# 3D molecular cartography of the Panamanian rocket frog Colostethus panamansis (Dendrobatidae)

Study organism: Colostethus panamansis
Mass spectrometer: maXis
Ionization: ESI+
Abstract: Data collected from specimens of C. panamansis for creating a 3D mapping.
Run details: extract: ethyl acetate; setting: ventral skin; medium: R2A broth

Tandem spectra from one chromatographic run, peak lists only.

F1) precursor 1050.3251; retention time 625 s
strong (>30%): 163.062 325.111
medium (5-30%): 109.029 127.042 145.055 155.073 271.087 290.091 299.047 317.062 326.112 330.062 352.037 376.105 391.091 443.094 479.112 480.147 487.176 539.767 565.159 582.218 641.155 649.215 704.540 767.183 958.106 965.273

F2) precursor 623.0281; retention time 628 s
strong (>30%): 540.007 623.031
medium (5-30%): 289.944 331.954 351.961 393.972 413.974 415.973 455.987 475.998 477.989 541.011 558.014
weak (<5%): 373.963 395.969 478.994 559.015

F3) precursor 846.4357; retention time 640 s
strong (>30%): 119.085 135.080 281.138 415.212 437.191
medium (5-30%): 120.086 129.054 147.063 282.141 295.117 416.215 438.196
weak (<5%): 107.085 133.065 136.084 417.215 432.241

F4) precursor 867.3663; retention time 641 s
strong (>30%): 453.166 454.174
medium (5-30%): 374.020 387.691 437.193 438.198 455.165
weak (<5%): 119.089 156.997 164.915 209.081 241.118 260.162 316.078 321.089 330.064 353.049 359.146 410.139 415.204 438.233 451.265 491.154 494.248 524.171 564.502 579.811 684.214

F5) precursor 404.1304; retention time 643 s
strong (>30%): 136.061
medium (5-30%): 114.092 116.066 137.006 137.061 160.017 165.054 167.119 171.013 183.151 186.083 195.103 197.130 198.165 211.146 213.013 215.145 243.044 243.128 244.110 255.180 257.152 260.077 261.117 266.146 294.229
weak (<5%): 155.118 188.071

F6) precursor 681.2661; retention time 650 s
strong (>30%): 681.273
medium (5-30%): 95.086 173.075 330.055 352.037 591.274 622.015 635.281 677.453 678.451 679.453
weak (<5%): 123.120 152.048 179.071 189.105 211.093 240.048 258.744 265.172 331.152 335.222 338.222 348.069 349.173 353.042 437.190 558.018 592.273

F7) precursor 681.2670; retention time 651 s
strong (>30%): 681.272
medium (5-30%): 117.081 170.058 193.081 195.107 221.155 229.161 243.094 261.106 262.065 315.130 323.137 350.178 351.209 352.044 381.170 405.166 415.129 420.253 437.111 437.190 533.240 591.274 592.279 635.267 636.286 678.448 679.467

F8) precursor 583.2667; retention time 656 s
strong (>30%): 583.274
medium (5-30%): 120.084 135.112 148.053 153.092 163.119 171.064 181.080 189.093 189.126 195.070 197.139 210.116 237.097 237.155 245.090 260.193 267.139 291.070 307.042 328.949 330.053 353.102 374.219 488.294 537.266 558.021 560.266

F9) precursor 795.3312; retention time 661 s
strong (>30%): 115.078 157.098 230.111 255.045 330.063 341.190 352.039 381.154 414.105 444.169 453.189 458.102 485.099 617.232 620.691 705.328 762.366 792.393 793.317
medium (5-30%): 114.048 311.079 320.222 390.055 405.137 503.153 519.103 698.266 750.365

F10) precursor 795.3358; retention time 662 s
strong (>30%): 795.334
medium (5-30%): 97.066 97.106 166.103 173.076 187.109 197.105 213.059 226.088 230.158 238.080 254.159 309.123 374.019 385.054 407.154 439.219 455.313 469.243 499.167 538.232 550.072 627.289 705.359 706.352 749.323 792.302 793.521

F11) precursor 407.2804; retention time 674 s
strong (>30%): 223.063 225.042
medium (5-30%): 110.094 120.081 129.106 133.063 136.061 137.062 149.042 153.002 154.998 155.018 165.114 167.051 168.060 169.027 171.014 173.103 191.008 203.068 224.061 226.036 227.041 239.165 299.061 301.062 307.158 356.074

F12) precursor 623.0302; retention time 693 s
strong (>30%): 477.987 540.006 558.017 623.030
medium (5-30%): 269.938 287.947 289.941 329.959 331.955 351.961 353.953 373.964 393.971 413.977 415.970 416.958 455.989 457.984 475.993 541.005
weak (<5%): 125.990 245.936 291.939 333.945 352.943 391.974 395.968 559.019

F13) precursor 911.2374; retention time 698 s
strong (>30%): 554.007
medium (5-30%): 103.072 132.065 235.154 554.106 555.017 555.999 604.542 627.562 909.409 909.477 911.246
weak (<5%): 95.086 149.104 162.049 169.133 275.284 319.220 366.801 367.127 375.116 401.066 426.125 469.121 479.219 560.530 587.563 909.323

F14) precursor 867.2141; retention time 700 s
strong (>30%): 554.011
medium (5-30%): 147.103 148.100 199.179 206.096 240.193 251.246 266.004 277.150 296.084 301.140 438.257 553.119 554.084 555.018 556.023 563.503 565.495 642.057 865.594 867.212
weak (<5%): 254.064 345.199 425.216 443.248 458.228 587.550 686.434

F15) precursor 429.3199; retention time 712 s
strong (>30%): 429.315
medium (5-30%): 96.093 97.106 101.080 107.085 109.103 133.099 135.118 137.073 137.103 137.133 182.126 183.099 225.116 238.218 249.159 264.100 271.118 296.098 319.294 320.301 336.328 337.106 337.328 351.232 385.238 410.117 427.323

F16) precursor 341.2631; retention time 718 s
strong (>30%): 341.265
medium (5-30%): 137.995 194.082 221.190 325.128
weak (<5%): 99.085 125.065 152.105 166.080 178.018 178.079 179.103 192.015 192.079 197.081 197.138 203.085 240.233 247.073 248.163 250.223 252.074 265.108 294.173 339.201

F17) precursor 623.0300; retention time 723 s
strong (>30%): 477.989 540.005 558.019 623.030
medium (5-30%): 269.939 289.946 331.953 351.963 353.952 393.970 395.962 413.979 415.975 455.989 475.993 541.004
weak (<5%): 287.948 290.926 291.939 292.920 311.948 329.955 349.967 352.945 371.969 457.982 478.986 494.001

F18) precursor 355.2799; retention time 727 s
strong (>30%): 355.283
medium (5-30%): 123.073 149.022 165.055 166.051 179.111 181.158 193.094 204.169 255.013 296.080 310.156 312.167 337.319 338.105 353.269
weak (<5%): 138.055 153.055 179.141 192.149 245.082 254.136 267.115 310.100 336.324 339.087 353.171

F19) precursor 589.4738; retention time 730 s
strong (>30%): 587.549 589.474
medium (5-30%): 133.091 136.117 158.022 183.147 214.042 215.086 219.072 234.123 263.087 275.145 281.304 291.118 294.236 300.264 311.269 313.257 322.234 335.225 423.186 429.058 453.222 461.213 551.501 553.151 572.995 587.446

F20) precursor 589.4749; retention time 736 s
strong (>30%): 587.547 589.478
medium (5-30%): 263.105 305.244 315.273 328.283 408.173 483.237
weak (<5%): 112.119 115.072 123.078 140.069 145.074 182.168 183.066 189.100 207.082 237.127 239.016 246.088 257.141 289.029 313.289 323.189 421.229 433.290 515.289 587.332

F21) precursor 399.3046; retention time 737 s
strong (>30%): 399.307
medium (5-30%): 95.089 99.044 105.063 111.077 123.115 125.150 142.082 171.005 189.097 192.029 195.169 204.116 208.121 219.096 238.093 239.137 240.225 255.170 267.118 291.173 303.965 336.233 353.228 382.108
weak (<5%): 199.078 257.177 327.008

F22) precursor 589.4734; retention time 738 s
strong (>30%): 587.550
medium (5-30%): 97.068 102.091 121.091 124.075 173.998 175.148 186.076 195.098 213.175 244.937 249.180 250.175 253.077 269.945 276.123 277.220 300.280 302.034 310.268 313.261 327.345 355.275 393.340 427.208 558.014 587.325 587.466

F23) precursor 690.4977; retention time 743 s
strong (>30%): 549.488 550.498
medium (5-30%): 121.100 127.147 133.092 149.130 163.119 164.009 165.001 165.161 237.222 239.095 239.233 249.104 279.082 282.263 313.289 354.119 355.072 381.285 486.046 517.150 546.449 547.459 551.497 552.499 554.028 650.316

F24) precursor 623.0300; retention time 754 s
strong (>30%): 477.989 540.007 558.017 623.034
medium (5-30%): 269.934 289.942 311.947 331.954 351.960 393.968 413.977 415.971 455.987 475.994 541.010
weak (<5%): 288.930 292.920 309.957 329.962 333.955 349.962 353.952 354.940 457.995 559.031 621.425

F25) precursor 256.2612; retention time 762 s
strong (>30%): 256.265
medium (5-30%): 95.084 97.061 101.035 105.070 112.034 112.078 123.113 133.102 150.091 151.047 155.071 163.093 170.091 193.102 210.005 210.114 212.131 212.202 213.126 239.170 240.129 254.177 254.241
weak (<5%): 167.070 187.107

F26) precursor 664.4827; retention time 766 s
strong (>30%): 495.267 523.472 524.474 607.385
medium (5-30%): 124.089 157.122 175.131 192.152 197.077 203.132 239.237 313.262 321.021 383.141 438.215 454.275 482.384 496.269 524.423 525.462 551.329 552.333 552.407 608.394 609.423 661.458 662.264 662.460

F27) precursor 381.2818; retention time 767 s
strong (>30%): 291.168 336.228 381.285
medium (5-30%): 95.088 126.096 129.097 152.063 165.009 177.090 177.119 180.098 197.050 206.124 216.121 223.097 234.115 235.117 247.052 256.101 263.142 267.056 281.170 292.162 301.114 337.227 338.245 349.160 379.187

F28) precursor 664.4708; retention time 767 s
strong (>30%): 495.266 523.473 551.324 607.395
medium (5-30%): 165.054 183.102 203.137 205.199 221.237 233.168 258.157 281.053 285.247 394.358 439.212 440.199 495.341 496.269 524.482 525.483 526.486 552.327 591.316 608.393 608.421 609.392 620.322 629.370

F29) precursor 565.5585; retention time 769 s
strong (>30%): 282.282 310.311
medium (5-30%): 101.070 107.089 113.046 123.044 123.088 151.146 158.067 201.104 202.058 221.055 228.097 247.120 249.065 281.303 283.283 298.294 299.304 309.321 310.360 327.337 328.339 357.150 393.262 477.214 517.258 565.562

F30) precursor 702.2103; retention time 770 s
strong (>30%): 223.061 285.011 299.061 355.066 356.069 359.026
medium (5-30%): 149.041 224.063 225.043 226.043 267.005 281.049 286.010 297.081 300.060 301.058 303.017 341.019 357.064 360.028 361.025 371.098 372.099 373.083 429.091 430.087 431.084 563.491

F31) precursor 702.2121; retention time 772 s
strong (>30%): 223.063 285.008 299.061 355.070 356.073 359.029
medium (5-30%): 149.046 167.056 224.064 225.044 281.050 286.008 297.083 300.062 301.060 303.019 341.018 357.070 360.027 361.026 371.103 372.097 373.082 374.079 429.088 430.084 431.086 445.117

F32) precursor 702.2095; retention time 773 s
strong (>30%): 223.063 285.010 299.062 355.070 356.071 359.029
medium (5-30%): 149.044 167.054 224.063 225.045 239.093 266.997 281.052 286.010 297.081 300.062 301.061 303.019 341.018 357.066 360.028 361.025 371.102 372.100 373.085 429.089 430.090 445.122

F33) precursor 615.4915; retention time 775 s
strong (>30%): 615.492
medium (5-30%): 99.043 118.088 181.068 209.075 211.101 217.119 273.094 311.252 339.284 517.284 518.262 541.289 551.309
weak (<5%): 136.046 139.117 169.094 173.103 247.262 258.124 305.242 369.118 407.115 419.062 433.285 540.001 559.513 595.263

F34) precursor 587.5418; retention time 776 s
strong (>30%): 121.100 153.997 188.098 230.154 234.061 237.112 247.171 281.251 292.284 297.997 309.223 311.261 313.274 314.279 315.921 326.123 329.114 550.491 558.035 570.345 584.278 585.449
medium (5-30%): 134.007 191.179 193.157 359.290 445.099 551.499

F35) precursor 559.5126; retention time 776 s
strong (>30%): 559.514
medium (5-30%): 557.476
weak (<5%): 105.073 107.086 109.094 111.080 114.093 123.117 149.132 154.858 189.119 201.131 209.078 212.033 242.048 271.109 278.041 282.287 284.106 315.157 318.105 321.028 333.012 382.132 389.269 430.181 544.365 545.410

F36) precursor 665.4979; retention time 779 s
strong (>30%): 233.172 523.471 524.466
medium (5-30%): 115.078 117.091 131.037 136.059 175.134 181.104 215.165 236.185 239.244 269.254 291.221 349.267 350.260 379.129 407.291 456.058 473.127 491.356 495.259 496.264 551.333 607.394 608.401 662.537 663.449

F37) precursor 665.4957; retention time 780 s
strong (>30%): 117.090 233.173 523.476
medium (5-30%): 118.094 123.084 163.146 175.130 176.134 182.033 211.201 239.237 274.164 291.219 309.156 321.164 341.157 359.030 387.306 407.298 413.268 495.270 496.281 524.476 525.474 551.327 607.391 614.238 633.434

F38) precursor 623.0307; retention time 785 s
strong (>30%): 477.990 540.006 558.015 623.032
medium (5-30%): 186.957 204.971 267.942 269.933 289.939 311.946 329.957 331.953 333.946 351.958 373.967 393.969 395.967 411.980 413.981 415.979 455.989 457.987 475.991 478.992 541.005
weak (<5%): 211.094 290.006 371.975

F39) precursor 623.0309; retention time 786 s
strong (>30%): 477.986 540.005 623.031
medium (5-30%): 287.947 289.942 311.947 331.958 351.964 352.941 353.960 393.971 395.967 413.975 415.972 455.982 457.999 475.993 478.996 541.004 558.016
weak (<5%): 204.970 245.936 247.937 269.942 329.953 396.001 541.042 602.029

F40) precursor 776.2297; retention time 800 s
strong (>30%): 223.064 299.062 355.069 359.025 371.102
medium (5-30%): 167.054 220.019 225.041 226.041 266.997 281.049 285.009 286.020 297.082 300.066 341.013 343.010 356.068 357.064 360.028 361.036 372.106 373.096 381.282 429.089 430.075 445.124 446.118

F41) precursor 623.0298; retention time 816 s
strong (>30%): 540.010 558.015 623.032
medium (5-30%): 168.013 227.927 268.926 269.938 289.939 290.927 291.928 292.921 311.948 329.959 331.956 333.944 351.968 352.938 353.954 393.973 413.982 415.978 455.991 457.977 475.994 477.987 541.019 557.966 559.022

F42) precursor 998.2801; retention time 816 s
strong (>30%): 355.070 356.069 359.026 371.098
medium (5-30%): 167.055 221.082 223.063 225.044 239.092 281.050 285.007 298.082 299.060 301.058 303.024 341.025 357.069 360.027 361.021 372.099 373.089 415.039 429.089 430.094 431.091 445.116 521.135 995.408

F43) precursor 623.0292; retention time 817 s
strong (>30%): 477.986 540.009 558.012 623.029
medium (5-30%): 125.997 269.937 287.950 289.944 329.958 331.959 333.955 340.352 351.956 378.072 391.988 393.973 395.017 395.974 413.980 415.972 455.989 457.983 475.993 478.987 493.986 540.253 559.022 620.373

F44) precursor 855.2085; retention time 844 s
strong (>30%): 855.208
medium (5-30%): 216.923 223.064 226.954 270.974 283.048 286.005 287.005 297.084 299.070 300.058 343.013 355.068 356.065 357.069 359.025 360.027 371.104 372.098 373.098 374.108 375.065 376.988 387.023 429.079 430.087 431.083 567.361

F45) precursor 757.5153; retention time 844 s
strong (>30%): 226.950 757.519
medium (5-30%): 99.081 117.097 158.968 165.091 175.125 181.085 216.924 231.168 233.173 279.989 284.908 352.896 353.906 362.925 415.013 420.911 421.891 422.884 430.899 437.193 443.024 505.330 564.236 691.516 692.524 693.520

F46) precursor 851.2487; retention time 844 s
strong (>30%): 223.059 285.012 299.060 355.067 356.069 357.070 359.029 371.096 429.093
medium (5-30%): 167.059 216.919 225.058 226.952 227.018 281.053 286.004 297.085 300.057 341.019 352.901 360.027 372.100 373.083 374.090 377.241 415.036 430.092 446.118

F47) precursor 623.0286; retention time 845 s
strong (>30%): 226.950 477.988 540.005 558.019 623.027
medium (5-30%): 147.001 162.054 175.033 198.865 207.895 216.919 232.902 247.998 251.026 267.944 282.977 331.953 333.950 351.953 353.954 393.971 415.966 455.987 475.999 476.996 541.013 559.013 621.412

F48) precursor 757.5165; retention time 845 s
strong (>30%): 226.949 757.513
medium (5-30%): 117.096 132.101 164.991 216.921 222.019 222.870 227.023 233.182 251.035 352.895 362.923 420.885 435.187 570.964 636.138 692.491 699.590 714.508 755.496
weak (<5%): 175.116 284.913 291.200 386.052 387.047 393.168 567.006

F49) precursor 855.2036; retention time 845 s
strong (>30%): 855.203
medium (5-30%): 157.033 158.966 167.068 175.038 187.072 226.948 265.106 272.950 285.010 299.055 299.076 324.142 336.934 352.892 355.063 356.080 357.062 359.068 360.027 371.109 413.214 457.184 461.038 468.978 606.107 637.025 851.516

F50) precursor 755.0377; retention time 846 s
strong (>30%): 216.926 218.921 226.951
medium (5-30%): 97.064 158.961 164.007 176.037 208.993 226.921 233.176 244.168 251.030 258.900 282.977 286.906 289.075 339.039 344.863 354.888 411.872 412.864 420.868 429.968 430.274 553.414 690.478 709.522 732.816

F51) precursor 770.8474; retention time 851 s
strong (>30%): 226.950
medium (5-30%): 158.963 294.939 362.924 430.912
weak (<5%): 227.955 431.919
